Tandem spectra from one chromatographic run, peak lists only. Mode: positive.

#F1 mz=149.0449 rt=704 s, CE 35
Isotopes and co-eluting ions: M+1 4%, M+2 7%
133.041 999; 121.111 44; 131.053 24

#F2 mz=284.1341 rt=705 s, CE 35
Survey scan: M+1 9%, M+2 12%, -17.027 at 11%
105.017 999; 266.743 928; 265.171 319;
87.024 220; 265.867 147; 268.035 65;
244.050 57; 239.086 54; 247.207 53;
242.866 45; 238.085 44; 211.188 39;
241.920 35; 237.085 34; 251.124 33;
269.092 33; 223.281 26; 241.093 24;
249.000 21; 212.184 20

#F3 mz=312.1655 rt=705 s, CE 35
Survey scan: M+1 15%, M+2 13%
284.117 999; 114.132 437; 296.889 427;
293.699 420; 270.799 324; 294.850 233;
267.135 216; 194.240 195; 296.042 102;
282.253 96; 266.025 83; 166.188 74;
220.801 70; 222.138 60; 292.109 59;
303.066 52; 252.086 51; 278.082 47;
276.209 39; 242.992 39; 253.212 32;
254.193 31; 237.775 28; 291.086 28;
287.839 27; 264.199 24; 299.100 20

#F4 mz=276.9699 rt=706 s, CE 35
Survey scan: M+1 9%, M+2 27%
204.899 999; 259.028 58; 236.082 57;
221.162 28; 148.176 22

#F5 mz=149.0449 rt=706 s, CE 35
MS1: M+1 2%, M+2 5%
133.129 999; 131.051 37; 107.145 24

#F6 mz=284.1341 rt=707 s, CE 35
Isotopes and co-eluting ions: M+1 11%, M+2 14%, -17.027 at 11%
105.018 999; 266.784 673; 265.245 219;
265.891 136; 134.085 55; 243.042 48;
268.027 47; 242.035 37; 211.224 35;
243.986 35; 239.163 33; 254.091 27;
238.000 26; 223.147 25; 240.160 24;
237.025 22; 135.144 21

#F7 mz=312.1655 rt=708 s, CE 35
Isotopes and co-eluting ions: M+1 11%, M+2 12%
284.070 999; 293.778 517; 296.978 335;
267.100 189; 270.953 179; 194.051 158;
294.800 129; 295.932 129; 277.975 85;
183.220 47; 277.269 47; 221.993 43;
251.079 42; 270.315 40; 275.912 39;
269.006 37; 231.968 32; 265.902 31;
238.032 29; 274.070 28; 268.011 24;
200.950 22; 291.277 21; 261.171 21;
224.943 20

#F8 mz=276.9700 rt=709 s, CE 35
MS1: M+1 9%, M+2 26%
204.919 999; 236.051 86; 235.289 58;
258.973 57; 190.103 26; 221.138 23

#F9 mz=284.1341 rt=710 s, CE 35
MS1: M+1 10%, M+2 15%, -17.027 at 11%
105.031 999; 87.060 220; 265.179 206;
239.103 48; 247.310 48; 134.152 40;
268.006 37; 243.145 34; 269.171 31;
241.904 27; 238.060 25; 243.968 24;
211.156 24

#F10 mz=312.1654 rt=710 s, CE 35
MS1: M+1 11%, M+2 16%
284.066 999; 297.105 436; 294.082 434;
114.156 381; 271.041 306; 267.072 231;
194.097 209; 277.067 140; 265.891 123;
296.300 120; 221.993 99; 270.300 97;
273.114 95; 130.137 93; 271.759 91;
303.743 86; 269.263 78; 239.765 62;
275.969 48; 183.143 41; 301.780 40;
192.934 36; 225.020 34; 286.201 32;
295.054 32; 285.039 31; 227.008 30;
131.903 30; 234.014 30; 127.063 26;
268.007 26; 217.247 24; 182.155 24;
291.359 24; 211.271 22; 277.793 22

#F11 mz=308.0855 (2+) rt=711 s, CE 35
130.098 999; 299.564 960; 357.118 939;
486.159 731; 276.551 495; 243.790 275;
269.728 186; 300.242 166; 270.663 159;
485.344 134; 356.401 124; 290.048 109;
540.202 107; 358.254 102; 487.193 100;
411.192 92; 243.101 71; 408.905 69;
355.143 67; 266.828 63; 538.181 59;
261.795 56; 131.133 54; 277.252 51;
383.102 46; 484.222 36; 381.080 36;
179.117 28; 245.086 27; 410.433 26;
539.269 22; 541.113 22; 161.999 21

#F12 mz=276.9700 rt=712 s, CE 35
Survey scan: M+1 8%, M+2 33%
204.882 999; 236.047 65; 189.895 43;
259.328 37; 249.066 22; 203.000 21

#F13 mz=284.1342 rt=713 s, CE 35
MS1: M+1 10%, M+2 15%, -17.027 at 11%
105.089 999; 266.715 679; 265.188 197;
265.848 104; 268.034 47; 247.248 42;
134.173 40; 243.043 35; 239.125 31;
238.030 29; 241.272 22; 244.032 21;
237.069 21; 251.176 20

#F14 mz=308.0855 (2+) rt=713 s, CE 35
357.110 999; 130.098 921; 299.553 890;
486.045 717; 276.645 533; 243.689 255;
269.807 185; 270.747 178; 356.410 160;
487.213 99; 355.151 93; 538.190 73;
411.118 73; 358.220 69; 540.234 62;
409.261 61; 290.196 59; 300.284 55;
131.048 50; 539.445 45; 383.105 43;
245.071 42; 484.219 42; 380.918 41;
266.892 40; 179.262 35; 261.494 34;
468.217 28; 410.274 23

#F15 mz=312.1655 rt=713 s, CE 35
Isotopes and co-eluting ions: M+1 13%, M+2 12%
284.143 999; 114.094 337; 270.974 300;
294.082 272; 267.058 245; 295.993 167;
295.013 152; 297.115 152; 277.144 143;
265.953 131; 194.079 102; 239.827 82;
252.054 80; 271.702 77; 248.177 66;
302.882 63; 306.061 45; 263.974 40;
130.108 40; 292.112 39; 304.006 37;
133.068 37; 268.026 36; 260.880 28;
262.775 27; 265.071 25; 221.977 23;
105.080 23; 115.158 22; 275.964 22;
166.088 20

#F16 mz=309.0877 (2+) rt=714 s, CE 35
130.157 999; 359.230 971; 300.773 862;
277.461 612; 488.150 596; 300.115 342;
270.735 334; 487.439 276; 244.803 230;
357.105 222; 358.124 188; 411.023 174;
540.118 167; 244.076 161; 290.843 114;
486.231 96; 131.080 96; 489.155 68;
360.226 63; 271.796 58; 541.145 47;
278.217 45; 470.079 44; 542.194 43;
383.085 40; 263.039 40; 411.915 36;
132.126 35; 181.192 34; 413.278 34;
268.046 31; 292.456 30; 175.058 25;
382.474 21; 231.110 20

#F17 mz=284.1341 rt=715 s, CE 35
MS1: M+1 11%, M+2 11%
105.042 999; 266.819 619; 265.266 177;
265.975 127; 247.252 44; 239.161 39;
134.128 38; 268.005 32; 243.073 25;
242.057 23; 238.090 23; 223.038 22;
211.163 21

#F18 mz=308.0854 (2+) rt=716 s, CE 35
357.123 999; 299.659 958; 130.060 910;
486.182 549; 276.608 535; 485.578 318;
243.676 229; 270.756 209; 269.754 135;
356.386 113; 358.229 108; 411.204 104;
540.120 99; 243.013 95; 487.229 86;
409.159 83; 355.265 80; 538.188 58;
468.106 52; 290.160 51; 131.124 46;
539.283 38; 298.547 36; 382.840 32;
179.112 32; 291.189 32; 267.052 31;
380.921 30; 289.376 28; 484.161 27;
245.025 26; 261.301 24; 262.281 23;
180.999 22

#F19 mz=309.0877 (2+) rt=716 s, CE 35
300.481 999; 130.033 917; 359.125 896;
488.091 517; 270.598 413; 277.700 391;
244.832 201; 487.125 199; 357.085 184;
244.166 181; 358.138 176; 277.034 155;
290.905 142; 540.170 135; 486.158 99;
411.138 96; 131.060 75; 301.277 71;
489.259 70; 360.201 65; 271.765 56;
383.162 46; 263.083 42; 267.844 39;
132.097 31; 280.869 31; 412.230 30;
413.090 30; 541.199 28; 542.176 27;
539.272 26; 261.785 22; 231.245 22;
410.246 21; 181.030 20

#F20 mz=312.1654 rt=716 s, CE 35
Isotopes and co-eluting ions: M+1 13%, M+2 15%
284.041 999; 293.946 507; 270.774 453;
297.082 374; 114.140 317; 194.069 249;
267.187 201; 294.987 191; 265.945 186;
296.140 87; 277.002 86; 277.989 66;
303.178 63; 275.906 55; 280.252 50;
288.239 48; 222.074 42; 133.109 40;
292.252 36; 183.029 34; 243.238 32;
268.262 29; 233.285 25; 282.002 21

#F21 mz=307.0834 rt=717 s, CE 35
130.145 999; 298.707 919; 288.991 375;
265.936 344; 269.714 290; 243.275 80;
260.887 78; 231.127 73; 270.321 69;
259.001 65; 235.084 59; 279.101 43;
245.204 32; 177.125 31; 263.089 28;
246.802 21; 291.019 20

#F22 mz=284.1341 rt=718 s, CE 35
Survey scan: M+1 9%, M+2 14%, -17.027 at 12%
105.041 999; 87.055 197; 265.233 156;
134.147 44; 247.310 36; 268.015 32;
239.174 30; 237.094 26; 242.994 24;
211.193 20

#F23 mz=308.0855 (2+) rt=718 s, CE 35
357.076 999; 130.071 907; 299.548 878;
486.031 736; 276.572 479; 269.783 205;
270.731 199; 243.542 184; 487.292 103;
540.200 97; 411.142 97; 358.063 85;
355.120 83; 409.119 83; 300.230 75;
538.112 64; 277.277 62; 179.201 55;
131.078 53; 539.211 51; 245.226 49;
383.135 44; 381.134 40; 267.088 34;
468.277 30; 262.118 30; 290.098 30;
244.216 28; 484.091 26

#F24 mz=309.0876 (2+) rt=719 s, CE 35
300.483 999; 130.055 868; 359.178 825;
277.467 569; 488.164 512; 270.524 294;
358.172 223; 244.729 221; 357.086 208;
487.173 191; 301.120 130; 271.374 126;
540.170 115; 411.148 111; 291.019 109;
243.993 101; 360.148 76; 131.141 76;
486.087 75; 489.175 63; 267.993 40;
383.067 38; 132.195 38; 542.310 37;
290.209 33; 263.117 32; 541.152 31;
237.015 28; 412.151 28; 539.015 27;
262.012 25; 231.256 25; 470.261 24;
233.056 24; 291.963 23; 179.196 23

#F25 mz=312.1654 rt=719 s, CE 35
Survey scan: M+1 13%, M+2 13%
284.182 999; 293.926 364; 270.925 338;
297.123 237; 267.032 208; 266.011 195;
295.126 192; 194.153 114; 302.751 111;
296.319 105; 292.151 90; 277.031 78;
277.959 69; 252.036 58; 129.977 51;
253.125 43; 282.209 41; 280.288 35;
268.196 30; 285.047 29; 247.257 26;
271.974 25; 239.810 24; 250.129 24;
308.370 24; 281.233 22; 161.140 22;
182.872 20

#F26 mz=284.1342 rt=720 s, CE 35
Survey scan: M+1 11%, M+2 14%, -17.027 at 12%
105.091 999; 87.032 214; 265.091 170;
265.808 42; 134.117 41; 239.178 31;
247.226 31; 268.010 23; 243.056 20

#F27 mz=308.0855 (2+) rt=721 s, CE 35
357.114 999; 130.018 937; 299.564 757;
486.180 599; 276.609 481; 243.562 384;
270.638 217; 269.664 174; 485.486 131;
356.458 116; 300.215 109; 487.212 104;
540.284 91; 411.197 90; 409.207 84;
289.986 83; 358.233 80; 538.281 75;
355.167 69; 179.086 59; 539.375 58;
484.260 56; 383.043 50; 277.274 50;
244.961 43; 260.670 40; 131.083 38;
267.145 32; 261.583 31; 266.521 29;
291.102 26; 467.971 23; 262.712 22;
162.115 21; 211.154 21; 381.264 20

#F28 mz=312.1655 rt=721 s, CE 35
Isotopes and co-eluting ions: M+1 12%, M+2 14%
284.100 999; 270.986 434; 114.114 350;
294.058 346; 296.926 264; 267.092 179;
266.119 156; 295.931 146; 302.980 120;
194.174 120; 293.338 103; 278.047 100;
281.781 85; 294.969 83; 247.220 64;
276.066 57; 252.292 36; 272.867 34;
254.226 30; 257.983 29; 291.250 29;
300.712 29; 267.980 29; 223.221 29;
105.115 28; 222.104 26; 225.010 25;
235.179 23; 285.327 22; 238.033 22;
170.193 21; 277.190 21; 279.751 21;
303.800 20

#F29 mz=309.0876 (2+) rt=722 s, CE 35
300.460 999; 130.047 966; 359.151 878;
488.103 572; 277.445 516; 270.689 259;
244.465 242; 290.844 185; 358.133 179;
357.080 168; 487.155 150; 411.224 132;
301.185 126; 540.148 111; 486.232 94;
131.043 88; 267.904 87; 360.204 79;
489.320 69; 278.283 68; 383.070 64;
245.136 60; 271.707 60; 541.159 56;
132.104 53; 539.478 41; 243.377 37;
174.975 35; 291.734 34; 263.189 34;
117.013 33; 542.266 31; 262.441 30;
237.049 28; 412.127 28; 231.113 28

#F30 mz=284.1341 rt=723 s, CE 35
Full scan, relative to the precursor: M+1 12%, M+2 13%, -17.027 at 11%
105.118 999; 266.713 620; 87.042 193;
265.187 162; 265.849 36; 247.238 28;
268.019 24; 239.175 24; 243.070 22;
268.971 21

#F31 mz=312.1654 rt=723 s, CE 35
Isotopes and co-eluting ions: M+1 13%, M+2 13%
284.068 999; 114.140 311; 270.945 280;
293.997 257; 296.269 192; 297.101 176;
267.212 145; 302.968 110; 295.011 85;
194.245 78; 266.254 67; 277.949 58;
273.964 51; 293.257 46; 130.071 44;
291.341 38; 182.933 37; 288.930 36;
303.722 35; 127.014 35; 280.749 34;
282.057 32; 253.216 31; 91.029 31;
268.033 30; 275.204 25; 238.094 24;
191.241 22; 179.115 22; 292.144 22

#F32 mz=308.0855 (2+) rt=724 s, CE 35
357.129 999; 130.083 940; 299.551 914;
486.186 572; 276.517 351; 243.647 336;
269.802 155; 270.728 151; 540.197 139;
300.197 129; 487.145 90; 485.166 86;
290.089 83; 411.166 78; 277.188 69;
538.202 63; 267.131 62; 358.136 57;
409.153 56; 468.265 53; 356.118 49;
484.120 48; 355.152 48; 131.154 43;
539.200 41; 291.184 39; 231.210 38;
233.148 35; 245.144 34; 381.079 30;
382.815 30; 292.988 29; 262.004 25;
179.095 23; 237.208 21

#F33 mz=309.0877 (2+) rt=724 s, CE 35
300.558 999; 130.120 908; 359.116 696;
488.164 577; 277.610 504; 270.713 305;
244.870 192; 290.859 190; 358.179 187;
487.205 165; 357.198 162; 411.233 103;
244.141 98; 489.345 98; 540.141 77;
131.067 75; 486.116 63; 262.957 63;
267.992 53; 470.158 49; 360.127 47;
541.191 41; 271.754 39; 261.516 36;
542.261 36; 246.233 31; 231.182 29;
383.035 29; 132.083 28; 233.138 26;
292.088 25; 410.256 24; 247.029 23;
412.225 22; 269.447 21; 251.028 21

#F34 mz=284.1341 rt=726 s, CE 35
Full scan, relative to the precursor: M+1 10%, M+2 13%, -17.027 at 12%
105.000 999; 87.020 210; 265.121 155;
265.765 36; 239.194 29; 134.140 28;
247.136 25; 267.838 23; 244.069 21

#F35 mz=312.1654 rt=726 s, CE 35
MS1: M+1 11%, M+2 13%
284.094 999; 293.695 248; 297.019 225;
270.929 221; 194.032 205; 295.175 197;
294.309 167; 267.092 167; 296.314 90;
277.165 76; 285.015 65; 288.826 62;
265.242 56; 222.051 55; 273.281 52;
277.987 50; 131.090 46; 282.256 44;
266.089 40; 303.281 38; 269.976 38;
169.108 35; 149.160 33; 233.201 29;
210.120 28; 280.074 27; 183.173 27;
271.766 26; 132.954 24; 276.046 21;
96.962 20; 269.229 20

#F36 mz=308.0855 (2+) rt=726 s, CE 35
357.150 999; 130.054 888; 299.621 848;
486.116 560; 276.649 407; 243.792 277;
270.728 168; 269.826 156; 485.465 124;
540.308 121; 358.223 110; 290.013 107;
356.149 93; 538.280 83; 300.232 82;
243.130 81; 411.126 81; 487.251 81;
355.150 76; 131.131 70; 261.171 64;
179.158 61; 409.178 44; 539.387 44;
293.015 35; 231.108 34; 267.023 34;
290.979 32; 262.203 27; 245.053 26;
468.262 23; 132.134 23

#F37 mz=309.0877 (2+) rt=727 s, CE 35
300.589 999; 130.122 853; 359.162 840;
277.482 492; 488.159 429; 270.735 382;
244.756 245; 487.348 217; 290.766 201;
357.132 187; 358.174 138; 411.193 124;
540.199 116; 131.142 101; 489.205 95;
360.236 91; 156.192 73; 267.865 70;
383.195 61; 243.822 57; 413.268 53;
271.790 53; 486.142 49; 291.535 46;
299.243 45; 247.395 44; 252.899 44;
412.190 43; 174.854 43; 541.331 41;
132.121 41; 292.143 36; 278.158 32;
231.213 27; 410.310 27; 233.069 26

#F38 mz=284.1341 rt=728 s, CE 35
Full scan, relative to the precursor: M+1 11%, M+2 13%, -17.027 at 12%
105.040 999; 87.112 214; 265.261 155;
243.109 27; 239.076 27; 253.964 22

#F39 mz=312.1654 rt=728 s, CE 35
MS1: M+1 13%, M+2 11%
284.112 999; 297.067 366; 293.921 352;
271.006 291; 267.115 197; 194.214 157;
295.052 148; 296.131 136; 303.727 113;
302.146 79; 222.141 74; 276.076 73;
266.272 64; 130.159 64; 292.174 63;
170.087 50; 277.948 49; 237.005 42;
240.071 40; 123.134 36; 239.095 36;
273.273 29; 240.842 24; 263.965 23;
285.037 22; 268.076 21

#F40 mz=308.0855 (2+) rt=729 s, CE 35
357.146 999; 130.090 986; 299.692 813;
486.215 605; 276.562 423; 243.474 254;
270.563 196; 299.030 195; 356.436 171;
269.703 143; 300.357 110; 540.297 104;
290.099 94; 485.280 94; 355.225 89;
277.230 85; 266.983 70; 487.145 68;
411.134 61; 409.158 61; 358.229 56;
291.013 53; 131.150 52; 538.094 51;
484.493 46; 244.274 45; 245.147 43;
261.910 32; 179.140 32; 383.163 31;
539.195 31; 483.527 24; 162.073 23;
239.290 21; 381.169 21; 230.436 21

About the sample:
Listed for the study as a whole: Physcomitrium patens, blank sample
Mass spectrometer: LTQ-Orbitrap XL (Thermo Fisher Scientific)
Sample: tissue: gametophore; treatment: 18O treatment; organism: Physcomitrium patens; strain: Gransden
Title: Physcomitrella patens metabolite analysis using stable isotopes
